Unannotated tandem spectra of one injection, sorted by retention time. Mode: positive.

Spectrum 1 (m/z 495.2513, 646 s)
-----
  Mz 495.251 | height 10000
  Mz 335.128 | height 4658
  Mz 265.087 | height 970
  Mz 336.129 | height 672
  Mz 267.101 | height 566
  Mz 493.349 | height 529
  Mz 493.377 | height 359
  Mz 137.057 | height 268
  Mz 251.125 | height 238
  Mz 93.069 | height 230
  Mz 252.076 | height 226
  Mz 131.084 | height 223
  Mz 493.274 | height 215
  Mz 251.069 | height 174
  Mz 163.073 | height 170
  Mz 313.276 | height 166
  Mz 480.100 | height 166
  Mz 228.825 | height 162
  Mz 430.285 | height 159
  Mz 138.136 | height 151
  Mz 97.068 | height 147
  Mz 113.070 | height 147
-----

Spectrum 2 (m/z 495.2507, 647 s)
-----
  Mz 495.251 | height 10000
  Mz 335.127 | height 2769
  Mz 336.131 | height 733
  Mz 265.084 | height 412
  Mz 493.351 | height 208
  Mz 267.099 | height 178
  Mz 338.099 | height 174
  Mz 269.078 | height 109
  Mz 337.131 | height 102
  Mz 250.162 | height 79
  Mz 339.104 | height 69
  Mz 213.056 | height 66
  Mz 252.172 | height 63
  Mz 137.133 | height 60
  Mz 268.099 | height 57
  Mz 284.056 | height 56
  Mz 286.004 | height 56
  Mz 376.160 | height 56
  Mz 335.274 | height 53
  Mz 493.400 | height 53
  Mz 251.068 | height 52
  Mz 221.114 | height 51
-----

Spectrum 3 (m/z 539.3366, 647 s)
-----
  Mz 121.029 | height 10000
  Mz 495.251 | height 8823
  Mz 335.127 | height 7593
  Mz 496.255 | height 5547
  Mz 336.128 | height 2507
  Mz 497.268 | height 1898
  Mz 189.093 | height 1226
  Mz 122.033 | height 750
  Mz 537.385 | height 679
  Mz 281.075 | height 630
  Mz 229.067 | height 546
  Mz 359.220 | height 483
  Mz 147.115 | height 406
  Mz 282.278 | height 399
  Mz 537.348 | height 399
  Mz 496.184 | height 385
  Mz 181.090 | height 371
  Mz 247.061 | height 357
  Mz 521.335 | height 343
  Mz 537.262 | height 343
  Mz 104.073 | height 329
  Mz 519.405 | height 329
-----

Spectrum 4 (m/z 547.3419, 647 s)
-----
  Mz 547.339 | height 10000
  Mz 203.180 | height 9253
  Mz 287.164 | height 7046
  Mz 327.161 | height 5459
  Mz 529.332 | height 4038
  Mz 147.116 | height 3179
  Mz 313.143 | height 2803
  Mz 421.236 | height 2188
  Mz 545.337 | height 1925
  Mz 265.087 | height 1888
  Mz 121.028 | height 1813
  Mz 339.195 | height 1589
  Mz 240.074 | height 1401
  Mz 263.066 | height 1309
  Mz 513.314 | height 1047
  Mz 530.338 | height 1028
  Mz 387.198 | height 1010
  Mz 501.348 | height 934
  Mz 221.124 | height 916
  Mz 512.309 | height 916
  Mz 520.345 | height 916
  Mz 229.091 | height 897
-----

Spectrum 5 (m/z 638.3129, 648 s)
-----
  Mz 394.238 | height 10000
  Mz 203.070 | height 6602
  Mz 232.098 | height 6128
  Mz 638.313 | height 3931
  Mz 395.242 | height 3237
  Mz 204.074 | height 1718
  Mz 187.074 | height 1450
  Mz 635.504 | height 1304
  Mz 216.101 | height 1240
  Mz 196.114 | height 1050
  Mz 233.099 | height 1005
  Mz 175.040 | height 992
  Mz 217.123 | height 967
  Mz 121.027 | height 872
  Mz 161.135 | height 840
  Mz 181.089 | height 751
  Mz 636.503 | height 732
  Mz 268.170 | height 649
  Mz 163.147 | height 611
  Mz 150.056 | height 604
  Mz 168.102 | height 585
  Mz 119.089 | height 522
-----

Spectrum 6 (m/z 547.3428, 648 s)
-----
  Mz 547.339 | height 10000
  Mz 529.327 | height 3840
  Mz 203.180 | height 3726
  Mz 287.162 | height 3384
  Mz 147.122 | height 3193
  Mz 313.149 | height 2661
  Mz 145.100 | height 2625
  Mz 245.062 | height 2625
  Mz 251.110 | height 2510
  Mz 297.153 | height 2244
  Mz 135.116 | height 2129
  Mz 176.999 | height 2129
  Mz 234.129 | height 2129
  Mz 189.018 | height 2091
  Mz 251.055 | height 2091
  Mz 203.069 | height 2053
  Mz 319.103 | height 2015
  Mz 201.164 | height 1940
  Mz 263.062 | height 1940
  Mz 204.184 | height 1901
  Mz 196.086 | height 1825
  Mz 297.053 | height 1825
-----

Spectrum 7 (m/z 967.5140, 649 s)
-----
  Mz 495.254 | height 10000
  Mz 335.126 | height 3923
  Mz 496.257 | height 2435
  Mz 497.259 | height 993
  Mz 336.131 | height 578
  Mz 227.031 | height 247
  Mz 360.261 | height 230
  Mz 217.124 | height 226
  Mz 144.065 | height 223
  Mz 967.511 | height 216
  Mz 353.148 | height 209
  Mz 301.150 | height 199
  Mz 313.138 | height 185
  Mz 493.350 | height 185
  Mz 953.336 | height 178
  Mz 148.073 | height 174
  Mz 427.179 | height 174
  Mz 159.119 | height 171
  Mz 337.132 | height 171
  Mz 495.164 | height 167
  Mz 161.131 | height 160
  Mz 249.112 | height 157
-----

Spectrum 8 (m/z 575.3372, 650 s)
-----
  Mz 381.208 | height 10000
  Mz 382.207 | height 2686
  Mz 339.158 | height 1510
  Mz 345.241 | height 1250
  Mz 265.085 | height 1163
  Mz 325.142 | height 1062
  Mz 572.340 | height 783
  Mz 269.085 | height 753
  Mz 353.215 | height 712
  Mz 575.336 | height 629
  Mz 283.095 | height 587
  Mz 313.139 | height 550
  Mz 161.133 | height 535
  Mz 349.148 | height 531
  Mz 340.160 | height 471
  Mz 337.216 | height 467
  Mz 121.029 | height 459
  Mz 383.207 | height 399
  Mz 325.215 | height 388
  Mz 395.244 | height 388
  Mz 573.400 | height 384
  Mz 187.077 | height 380
-----

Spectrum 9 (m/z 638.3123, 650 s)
-----
  Mz 635.502 | height 10000
  Mz 394.238 | height 9775
  Mz 203.071 | height 8579
  Mz 232.094 | height 7158
  Mz 636.506 | height 4819
  Mz 403.188 | height 4233
  Mz 217.122 | height 4207
  Mz 245.081 | height 3816
  Mz 638.315 | height 3398
  Mz 243.103 | height 2563
  Mz 635.551 | height 2423
  Mz 181.090 | height 2395
  Mz 309.163 | height 2368
  Mz 636.333 | height 2062
  Mz 121.104 | height 1978
  Mz 105.069 | height 1923
  Mz 271.098 | height 1866
  Mz 196.114 | height 1838
  Mz 258.157 | height 1838
  Mz 377.314 | height 1838
  Mz 419.217 | height 1727
  Mz 189.123 | height 1643
-----

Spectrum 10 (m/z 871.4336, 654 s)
-----
  Mz 250.158 | height 10000
  Mz 291.099 | height 7661
  Mz 508.186 | height 7646
  Mz 459.212 | height 5195
  Mz 495.254 | height 4026
  Mz 619.273 | height 3823
  Mz 509.192 | height 3806
  Mz 267.063 | height 3774
  Mz 335.126 | height 3213
  Mz 869.418 | height 3167
  Mz 439.117 | height 3152
  Mz 537.189 | height 2979
  Mz 233.115 | height 2825
  Mz 703.320 | height 2651
  Mz 227.029 | height 2434
  Mz 217.119 | height 2356
  Mz 191.105 | height 2246
  Mz 704.330 | height 2231
  Mz 867.523 | height 2106
  Mz 292.102 | height 2013
  Mz 249.107 | height 1965
  Mz 400.124 | height 1857
-----

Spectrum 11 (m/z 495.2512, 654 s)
-----
  Mz 495.252 | height 10000
  Mz 335.126 | height 3611
  Mz 336.130 | height 1046
  Mz 265.083 | height 144
  Mz 337.137 | height 99
  Mz 353.133 | height 63
  Mz 267.104 | height 51
-----

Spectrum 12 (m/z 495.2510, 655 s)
-----
  Mz 495.251 | height 10000
  Mz 335.126 | height 3950
  Mz 336.130 | height 936
  Mz 265.085 | height 193
  Mz 337.133 | height 137
  Mz 251.067 | height 80
  Mz 267.098 | height 71
  Mz 123.048 | height 51
-----

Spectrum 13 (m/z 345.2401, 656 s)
-----
  Mz 125.056 | height 10000
  Mz 81.032 | height 9902
  Mz 243.172 | height 9648
  Mz 81.069 | height 2476
  Mz 343.172 | height 1929
  Mz 261.176 | height 1672
  Mz 230.045 | height 1479
  Mz 330.137 | height 1479
  Mz 95.088 | height 1415
  Mz 213.166 | height 1254
  Mz 332.672 | height 1254
  Mz 119.082 | height 1190
  Mz 213.055 | height 1158
  Mz 204.187 | height 1093
  Mz 305.875 | height 1029
  Mz 189.056 | height 997
  Mz 137.129 | height 964
  Mz 286.934 | height 964
  Mz 142.074 | height 933
  Mz 325.158 | height 933
  Mz 313.141 | height 900
  Mz 137.095 | height 868
-----

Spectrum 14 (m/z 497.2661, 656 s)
-----
  Mz 497.266 | height 10000
  Mz 495.250 | height 6025
  Mz 335.127 | height 2732
  Mz 336.129 | height 933
  Mz 267.100 | height 261
  Mz 339.110 | height 256
  Mz 259.095 | height 159
  Mz 340.112 | height 154
  Mz 337.123 | height 149
  Mz 280.059 | height 145
  Mz 251.182 | height 130
  Mz 123.042 | height 126
  Mz 313.281 | height 123
  Mz 470.195 | height 121
  Mz 216.113 | height 119
  Mz 284.057 | height 119
  Mz 114.137 | height 116
  Mz 495.393 | height 116
  Mz 229.086 | height 112
  Mz 388.103 | height 112
  Mz 430.194 | height 109
  Mz 257.064 | height 107
-----

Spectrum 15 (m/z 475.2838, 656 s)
-----
  Mz 313.144 | height 10000
  Mz 475.285 | height 4067
  Mz 473.266 | height 1732
  Mz 314.147 | height 1709
  Mz 259.098 | height 1522
  Mz 257.079 | height 1483
  Mz 419.217 | height 1401
  Mz 472.253 | height 990
  Mz 271.097 | height 903
  Mz 203.034 | height 880
  Mz 161.132 | height 663
  Mz 251.068 | height 550
  Mz 417.202 | height 479
  Mz 217.049 | height 420
  Mz 245.080 | height 389
  Mz 245.117 | height 358
  Mz 243.104 | height 338
  Mz 229.085 | height 312
  Mz 418.213 | height 299
  Mz 269.078 | height 287
  Mz 274.113 | height 276
  Mz 149.132 | height 274
-----

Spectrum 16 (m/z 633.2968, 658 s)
-----
  Mz 338.103 | height 10000
  Mz 587.255 | height 9980
  Mz 633.298 | height 9321
  Mz 310.107 | height 6802
  Mz 588.255 | height 4636
  Mz 250.158 | height 2725
  Mz 340.119 | height 2290
  Mz 339.106 | height 1927
  Mz 234.129 | height 1390
  Mz 311.113 | height 1356
  Mz 390.131 | height 1311
  Mz 589.263 | height 1055
  Mz 251.164 | height 1005
  Mz 280.063 | height 926
  Mz 503.195 | height 884
  Mz 232.111 | height 831
  Mz 242.048 | height 767
  Mz 267.051 | height 714
  Mz 249.149 | height 710
  Mz 248.142 | height 699
  Mz 310.069 | height 662
  Mz 295.080 | height 654
-----

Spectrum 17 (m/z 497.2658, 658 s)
-----
  Mz 497.269 | height 10000
  Mz 495.250 | height 4773
  Mz 338.100 | height 2101
  Mz 357.157 | height 1409
  Mz 244.065 | height 1265
  Mz 171.037 | height 1241
  Mz 123.049 | height 1169
  Mz 325.094 | height 1122
  Mz 482.269 | height 1098
  Mz 251.066 | height 1050
  Mz 251.128 | height 955
  Mz 313.142 | height 931
  Mz 470.764 | height 907
  Mz 310.106 | height 883
  Mz 475.726 | height 883
  Mz 271.099 | height 859
  Mz 368.150 | height 859
  Mz 123.112 | height 836
  Mz 191.099 | height 836
  Mz 196.103 | height 836
  Mz 347.300 | height 836
  Mz 357.279 | height 836
-----

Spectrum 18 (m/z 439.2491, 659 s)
-----
  Mz 439.250 | height 10000
  Mz 175.143 | height 201
  Mz 437.215 | height 173
  Mz 131.036 | height 155
  Mz 97.100 | height 148
  Mz 284.061 | height 148
  Mz 117.066 | height 145
  Mz 189.162 | height 141
  Mz 243.098 | height 141
  Mz 124.120 | height 138
  Mz 187.144 | height 134
  Mz 121.062 | height 131
  Mz 133.066 | height 131
  Mz 249.143 | height 131
  Mz 255.172 | height 131
  Mz 111.079 | height 127
  Mz 252.093 | height 127
  Mz 197.083 | height 124
  Mz 254.096 | height 124
  Mz 437.245 | height 124
  Mz 141.125 | height 120
  Mz 107.048 | height 116
-----

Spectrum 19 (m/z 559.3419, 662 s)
-----
  Mz 381.207 | height 10000
  Mz 382.210 | height 2416
  Mz 325.143 | height 1349
  Mz 339.159 | height 1144
  Mz 161.132 | height 712
  Mz 283.099 | height 704
  Mz 353.214 | height 570
  Mz 326.146 | height 452
  Mz 297.149 | height 441
  Mz 383.214 | height 438
  Mz 313.147 | height 381
  Mz 269.083 | height 359
  Mz 354.215 | height 286
  Mz 271.097 | height 240
  Mz 381.138 | height 212
  Mz 245.119 | height 207
  Mz 255.104 | height 207
  Mz 267.066 | height 183
  Mz 309.152 | height 183
  Mz 397.204 | height 169
  Mz 241.084 | height 160
  Mz 213.125 | height 158
-----

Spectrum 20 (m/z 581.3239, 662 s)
-----
  Mz 403.188 | height 10000
  Mz 581.326 | height 6030
  Mz 404.191 | height 2260
  Mz 579.332 | height 463
  Mz 579.421 | height 454
  Mz 245.161 | height 432
  Mz 405.214 | height 406
  Mz 497.224 | height 296
  Mz 512.250 | height 282
  Mz 382.216 | height 269
  Mz 537.302 | height 260
  Mz 513.243 | height 252
  Mz 241.093 | height 234
  Mz 402.896 | height 234
  Mz 350.146 | height 229
  Mz 539.303 | height 216
  Mz 579.388 | height 207
  Mz 579.269 | height 203
  Mz 174.095 | height 199
  Mz 381.207 | height 190
  Mz 163.138 | height 185
  Mz 323.148 | height 181
-----

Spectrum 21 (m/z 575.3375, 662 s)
-----
  Mz 381.206 | height 10000
  Mz 382.213 | height 3667
  Mz 325.142 | height 1609
  Mz 339.159 | height 1359
  Mz 353.217 | height 1180
  Mz 345.237 | height 1121
  Mz 575.335 | height 718
  Mz 313.142 | height 676
  Mz 269.081 | height 510
  Mz 326.147 | height 361
  Mz 349.138 | height 357
  Mz 340.162 | height 341
  Mz 297.117 | height 300
  Mz 125.057 | height 295
  Mz 283.096 | height 295
  Mz 383.208 | height 295
  Mz 121.030 | height 249
  Mz 177.125 | height 234
  Mz 279.138 | height 234
  Mz 243.100 | height 232
  Mz 298.152 | height 221
  Mz 189.089 | height 210
-----

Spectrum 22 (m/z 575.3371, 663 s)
-----
  Mz 381.206 | height 10000
  Mz 382.209 | height 2303
  Mz 325.145 | height 1724
  Mz 345.240 | height 969
  Mz 339.162 | height 659
  Mz 575.340 | height 629
  Mz 353.214 | height 509
  Mz 349.138 | height 480
  Mz 243.169 | height 338
  Mz 326.147 | height 322
  Mz 241.083 | height 313
  Mz 166.048 | height 311
  Mz 340.165 | height 293
  Mz 313.142 | height 289
  Mz 297.144 | height 280
  Mz 295.130 | height 276
  Mz 383.208 | height 246
  Mz 271.099 | height 218
  Mz 573.492 | height 218
  Mz 346.254 | height 211
  Mz 269.085 | height 207
  Mz 245.126 | height 191
-----

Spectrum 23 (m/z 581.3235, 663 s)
-----
  Mz 403.192 | height 10000
  Mz 581.326 | height 4990
  Mz 381.209 | height 2278
  Mz 404.198 | height 1842
  Mz 383.216 | height 1073
  Mz 340.119 | height 1022
  Mz 159.117 | height 850
  Mz 121.025 | height 810
  Mz 512.269 | height 718
  Mz 511.243 | height 668
  Mz 339.113 | height 607
  Mz 579.394 | height 607
  Mz 539.295 | height 526
  Mz 339.174 | height 516
  Mz 251.152 | height 496
  Mz 83.088 | height 486
  Mz 95.086 | height 486
  Mz 175.071 | height 486
  Mz 537.337 | height 486
  Mz 405.202 | height 476
  Mz 185.131 | height 466
  Mz 578.303 | height 466
-----

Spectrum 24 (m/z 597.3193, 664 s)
-----
  Mz 403.190 | height 10000
  Mz 597.321 | height 9170
  Mz 404.187 | height 3398
  Mz 161.135 | height 2045
  Mz 119.086 | height 1312
  Mz 299.162 | height 931
  Mz 193.126 | height 903
  Mz 131.084 | height 832
  Mz 213.051 | height 776
  Mz 155.109 | height 762
  Mz 355.215 | height 748
  Mz 576.492 | height 748
  Mz 311.293 | height 734
  Mz 133.100 | height 663
  Mz 338.098 | height 649
  Mz 470.305 | height 635
  Mz 136.076 | height 621
  Mz 355.240 | height 621
  Mz 373.237 | height 606
  Mz 326.205 | height 592
  Mz 419.255 | height 592
  Mz 553.023 | height 592
-----

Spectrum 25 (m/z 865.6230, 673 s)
-----
  Mz 865.623 | height 10000
  Mz 863.479 | height 1101
  Mz 217.115 | height 883
  Mz 267.059 | height 883
  Mz 497.264 | height 822
  Mz 227.029 | height 814
  Mz 443.230 | height 732
  Mz 642.514 | height 717
  Mz 189.053 | height 701
  Mz 363.143 | height 656
  Mz 641.513 | height 649
  Mz 427.357 | height 611
  Mz 233.110 | height 603
  Mz 417.206 | height 588
  Mz 250.159 | height 558
  Mz 459.230 | height 528
  Mz 231.097 | height 520
  Mz 460.219 | height 520
  Mz 229.083 | height 505
  Mz 281.075 | height 505
  Mz 159.112 | height 483
  Mz 258.089 | height 468
-----

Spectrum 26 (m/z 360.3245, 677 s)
-----
  Mz 360.328 | height 10000
  Mz 358.365 | height 2676
  Mz 286.012 | height 1455
  Mz 231.088 | height 1197
  Mz 247.071 | height 986
  Mz 180.055 | height 822
  Mz 101.069 | height 798
  Mz 176.040 | height 775
  Mz 79.055 | height 704
  Mz 341.142 | height 681
  Mz 303.078 | height 657
  Mz 180.106 | height 634
  Mz 238.963 | height 634
  Mz 339.115 | height 634
  Mz 179.069 | height 610
  Mz 151.153 | height 587
  Mz 305.188 | height 587
  Mz 332.919 | height 587
  Mz 292.113 | height 446
  Mz 245.042 | height 282
-----

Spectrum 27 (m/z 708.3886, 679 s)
-----
  Mz 396.253 | height 10000
  Mz 166.050 | height 7480
  Mz 397.257 | height 3342
  Mz 328.189 | height 1207
  Mz 121.028 | height 1108
  Mz 150.056 | height 1102
  Mz 161.133 | height 927
  Mz 705.393 | height 716
  Mz 234.112 | height 680
  Mz 184.073 | height 544
  Mz 706.392 | height 442
  Mz 163.151 | height 396
  Mz 167.051 | height 389
  Mz 257.072 | height 333
  Mz 81.068 | height 317
  Mz 335.135 | height 294
  Mz 185.073 | height 280
  Mz 398.257 | height 277
  Mz 313.154 | height 264
  Mz 315.143 | height 257
  Mz 106.068 | height 214
  Mz 218.128 | height 214
-----

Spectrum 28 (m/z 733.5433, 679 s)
-----
  Mz 733.545 | height 10000
  Mz 418.237 | height 536
  Mz 121.027 | height 481
  Mz 306.284 | height 352
  Mz 342.204 | height 345
  Mz 252.175 | height 279
  Mz 495.296 | height 275
  Mz 169.125 | height 253
  Mz 338.108 | height 246
  Mz 605.472 | height 242
  Mz 417.253 | height 228
  Mz 109.104 | height 224
  Mz 304.266 | height 217
  Mz 419.235 | height 217
  Mz 123.046 | height 187
  Mz 687.299 | height 187
  Mz 364.320 | height 184
  Mz 407.187 | height 184
  Mz 325.143 | height 173
  Mz 381.203 | height 169
  Mz 730.549 | height 169
  Mz 731.955 | height 169
-----

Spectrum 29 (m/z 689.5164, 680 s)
-----
  Mz 689.518 | height 10000
  Mz 229.089 | height 1150
  Mz 687.477 | height 753
  Mz 687.386 | height 437
  Mz 686.435 | height 245
  Mz 230.088 | height 239
  Mz 586.316 | height 191
  Mz 585.314 | height 173
  Mz 561.507 | height 166
  Mz 175.041 | height 158
  Mz 561.419 | height 148
  Mz 325.144 | height 129
  Mz 527.280 | height 127
  Mz 625.273 | height 117
  Mz 565.387 | height 114
  Mz 267.056 | height 110
  Mz 259.093 | height 106
  Mz 330.181 | height 106
  Mz 159.047 | height 102
  Mz 349.145 | height 102
  Mz 353.209 | height 96
  Mz 511.220 | height 94
-----

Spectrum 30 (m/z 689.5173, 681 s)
-----
  Mz 689.516 | height 10000
  Mz 687.481 | height 451
  Mz 229.085 | height 362
  Mz 687.382 | height 247
  Mz 230.081 | height 229
  Mz 625.307 | height 168
  Mz 229.121 | height 166
  Mz 687.288 | height 140
  Mz 561.475 | height 116
  Mz 562.439 | height 116
  Mz 567.310 | height 115
  Mz 396.253 | height 113
  Mz 586.310 | height 113
  Mz 260.106 | height 111
  Mz 250.159 | height 109
  Mz 551.529 | height 103
  Mz 349.143 | height 102
  Mz 686.505 | height 100
  Mz 113.096 | height 96
  Mz 237.105 | height 96
  Mz 444.344 | height 96
  Mz 275.163 | height 87
-----

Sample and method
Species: Citrus sinensis
MS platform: maXis 4G
Preparation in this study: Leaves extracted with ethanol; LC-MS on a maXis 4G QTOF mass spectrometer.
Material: leaf
Extract: ethanol
Method: maXis 4G LC-MS
Dataset: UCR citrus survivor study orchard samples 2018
